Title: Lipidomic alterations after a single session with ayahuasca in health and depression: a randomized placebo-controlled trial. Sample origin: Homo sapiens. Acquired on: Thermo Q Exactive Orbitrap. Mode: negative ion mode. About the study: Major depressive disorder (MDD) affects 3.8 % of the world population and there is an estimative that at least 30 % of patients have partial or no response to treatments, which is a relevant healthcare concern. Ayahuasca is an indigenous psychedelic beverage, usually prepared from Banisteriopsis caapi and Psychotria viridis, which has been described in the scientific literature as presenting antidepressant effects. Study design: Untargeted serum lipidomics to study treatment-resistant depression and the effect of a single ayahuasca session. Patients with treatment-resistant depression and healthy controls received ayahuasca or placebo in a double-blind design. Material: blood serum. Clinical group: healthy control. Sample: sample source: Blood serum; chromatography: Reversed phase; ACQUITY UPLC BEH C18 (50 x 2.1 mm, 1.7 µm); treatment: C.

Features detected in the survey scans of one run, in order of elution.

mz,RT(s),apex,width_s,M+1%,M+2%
201.038,54,3.1e5,4,-,-
197.963,54,2.1e5,6,-,-
148.980,54,1.5e5,4,-,-
440.949,54,1.4e5,14,-,-
340.967,54,1.4e5,5,-,-
146.960,54,1.3e5,4,-,-
230.028,54,1.2e5,6,-,-
163.076,54,1.2e5,6,-,-
415.887,54,1.1e5,17,-,-
141.008,54,8.6e4,8,-,-
176.984,54,7.8e4,4,-,-
358.945,55,2.5e5,30,-,-
376.101,55,1.4e5,5,-,-
403.121,55,1.4e5,5,-,-
253.031,55,1.1e5,5,-,-
141.026,55,1.1e5,36,-,-
373.010,55,1.1e5,9,-,-
463.013,55,1.0e5,20,-,-
300.912,55,8.5e4,63,-,-
247.013,55,8.0e4,5,-,-
324.179,55,7.6e4,4,-,-
151.026,56,3.5e5,4,-,-
309.171,56,2.5e5,5,-,-
140.972,56,2.2e5,28,-,-
469.029,56,1.3e5,16,-,-
127.997,56,1.1e5,30,-,-
165.092,56,1.1e5,6,-,-
178.973,56,1.0e5,20,-,-
329.233,56,9.9e4,6,-,-
195.139,56,7.9e4,7,-,-
375.179,56,3.7e5,4,-,-
236.105,56,3.1e5,5,-,-
449.150,56,3.0e5,4,-,-
221.155,56,2.6e5,4,-,-
187.134,56,1.4e5,9,-,-
473.239,56,1.1e5,6,-,-
220.147,56,1.0e5,4,-,-
331.192,56,9.1e4,3,-,-
127.897,56,7.8e4,16,-,-
400.146,57,3.6e5,5,-,-
340.125,57,3.4e5,6,-,-
239.129,57,2.0e5,7,-,-
183.006,57,1.5e5,4,-,-
263.018,57,1.4e5,5,-,-
482.149,57,1.2e5,4,-,-
281.036,57,1.0e5,5,-,-
249.149,57,9.9e4,7,-,-
388.030,57,9.0e4,18,-,-
261.059,57,8.2e4,4,-,-
265.148,58,4.1e5,5,-,-
243.062,58,3.8e5,5,-,-
279.039,58,3.4e5,5,-,-
131.035,58,3.1e5,6,-,-
306.058,58,2.8e5,5,-,-
149.045,58,1.8e5,6,-,-
225.062,58,1.1e5,5,-,-
175.098,58,1.0e5,57,-,-
134.865,58,8.4e4,6,-,-
221.067,59,3.6e5,7,-,-
256.059,59,2.9e5,6,-,-
199.038,59,2.2e5,5,-,-
321.080,59,1.9e5,5,-,-
283.078,59,1.7e5,5,-,-
125.024,59,1.0e5,4,-,-
258.056,59,9.8e4,5,-,-
163.061,59,1.2e5,9,-,-
125.900,59,1.2e5,14,-,-
206.010,59,9.8e4,4,-,-
147.030,59,8.5e4,6,-,-
135.031,60,3.9e5,4,-,-
195.087,60,2.0e5,5,-,-
496.890,60,1.8e5,22,-,-
178.963,60,1.4e5,48,-,-
396.876,60,1.2e5,34,-,-
181.009,60,1.2e5,26,-,-
500.916,60,1.1e5,27,-,-
333.155,60,1.1e5,8,-,-
335.223,60,1.1e5,11,-,-
241.181,60,1.1e5,57,-,-
208.985,60,1.0e5,5,-,-
287.045,60,9.4e4,32,-,-
311.223,60,8.9e4,15,-,-
181.072,61,4.7e5,5,-,-
217.048,61,4.1e5,6,-,-
140.973,61,2.2e5,2,-,-
169.123,61,1.6e5,6,-,-
316.925,61,1.5e5,36,-,-
219.045,61,1.4e5,6,-,-
479.284,61,1.1e5,4,-,-
376.891,61,1.0e5,36,-,-
253.217,61,1.0e5,39,-,-
345.015,61,9.5e4,24,-,-
112.002,61,8.7e4,7,-,-
238.093,61,8.6e4,5,-,-
136.017,62,1.5e5,7,-,-
141.063,62,1.4e5,4,-,-
244.067,62,9.6e4,8,-,-
456.843,62,8.3e4,11,-,-
666.059,62,1.1e5,5,-,-
345.155,62,7.8e4,12,-,-
151.040,63,3.3e5,13,-,-
418.913,63,3.1e5,27,-,-
517.205,63,2.4e5,5,-,-
262.070,63,1.9e5,5,-,-
556.857,63,1.5e5,33,-,-
332.884,63,1.3e5,31,-,-
474.908,63,1.0e5,20,-,-
122.033,63,9.5e4,57,-,-
213.056,63,8.3e4,5,-,-
389.182,63,7.9e4,11,-,-
414.887,64,4.0e5,66,-,-
357.156,64,3.2e5,5,19,-
301.145,64,1.2e5,6,-,-
118.041,64,8.7e4,122,-,-
263.013,64,7.7e4,21,-,-
514.324,65,3.8e5,5,30,-
333.111,65,3.0e5,5,25,41
487.306,65,2.6e5,5,-,-
474.854,65,2.3e5,35,-,-
141.061,65,2.1e5,5,-,-
418.967,65,1.9e5,33,-,-
511.350,65,1.2e5,4,-,-
313.129,65,8.4e4,5,-,-
257.052,65,8.4e4,44,-,-
141.011,65,4.6e5,27,-,-
112.052,65,4.1e5,6,-,-
421.223,65,2.0e5,5,31,-
183.139,65,1.7e5,4,-,-
144.028,65,1.6e5,7,-,-
393.172,65,1.4e5,7,-,-
254.907,65,1.3e5,37,-,-
435.861,65,1.3e5,30,-,-
534.820,65,1.2e5,29,-,-
313.181,65,1.1e5,3,-,-
333.207,65,1.1e5,5,-,-
356.976,65,1.1e5,37,-,-
489.303,65,8.8e4,4,-,-
141.028,65,8.1e4,33,-,-
285.086,66,3.0e5,7,-,-
144.045,66,2.3e5,7,-,-
463.198,66,2.1e5,5,-,-
424.198,66,1.7e5,4,-,-
315.196,66,1.3e5,11,-,-
246.994,66,1.0e5,62,-,-
397.179,66,9.6e4,4,-,-
449.098,66,8.0e4,5,-,-
142.910,66,8.0e4,8,-,-
417.191,66,7.7e4,4,-,-
396.146,67,1.5e5,5,-,-
275.026,68,2.1e5,64,-,-
165.041,68,1.4e5,10,-,-
234.976,68,1.1e5,32,-,-
158.061,68,1.0e5,7,-,-
527.205,68,8.4e4,4,-,-
212.090,68,4.5e5,9,10,-
769.336,68,3.3e5,6,52,37
246.075,68,2.5e5,7,-,-
491.229,69,2.8e5,5,-,-
875.384,69,8.2e4,3,-,-
415.234,69,7.7e4,8,-,-
198.075,70,2.6e5,7,-,-
170.043,70,2.1e5,7,-,-
271.228,70,1.1e5,18,-,-
519.223,71,2.8e5,4,32,-
307.993,71,1.9e5,63,-,-
352.949,71,1.2e5,27,-,-
285.207,71,8.5e4,11,-,-
214.833,71,8.2e4,6,-,-
456.143,71,8.7e4,4,-,-
172.965,71,8.4e4,6,-,-
114.056,72,4.4e5,5,-,-
196.059,72,1.9e5,4,-,-
131.083,72,8.4e4,8,-,-
227.065,73,4.9e5,11,11,-
407.187,73,1.4e5,9,-,-
197.155,73,1.2e5,9,-,-
406.936,73,7.9e4,24,-,-
835.392,74,3.1e5,4,-,-
127.051,74,2.2e5,9,-,-
128.035,74,1.2e5,11,-,-
174.088,74,9.0e4,11,-,-
838.364,74,8.7e4,5,-,-
156.028,74,8.1e4,12,-,-
616.824,74,7.6e4,17,-,-
203.020,74,3.1e5,10,-,-
304.964,74,1.2e5,42,-,-
156.952,74,9.5e4,33,-,-
209.969,75,4.5e5,51,-,-
410.162,75,1.5e5,7,-,-
125.900,75,1.1e5,12,-,-
239.096,75,8.2e4,13,-,-
278.001,76,3.0e5,62,-,-
467.312,76,1.4e5,5,-,-
205.018,76,9.7e4,11,-,-
248.080,76,9.3e4,36,-,-
695.299,77,3.3e5,5,41,32
477.250,77,2.3e5,5,-,-
334.993,77,9.1e4,47,-,-
189.013,77,1.6e5,10,-,-
433.955,77,1.4e5,45,-,-
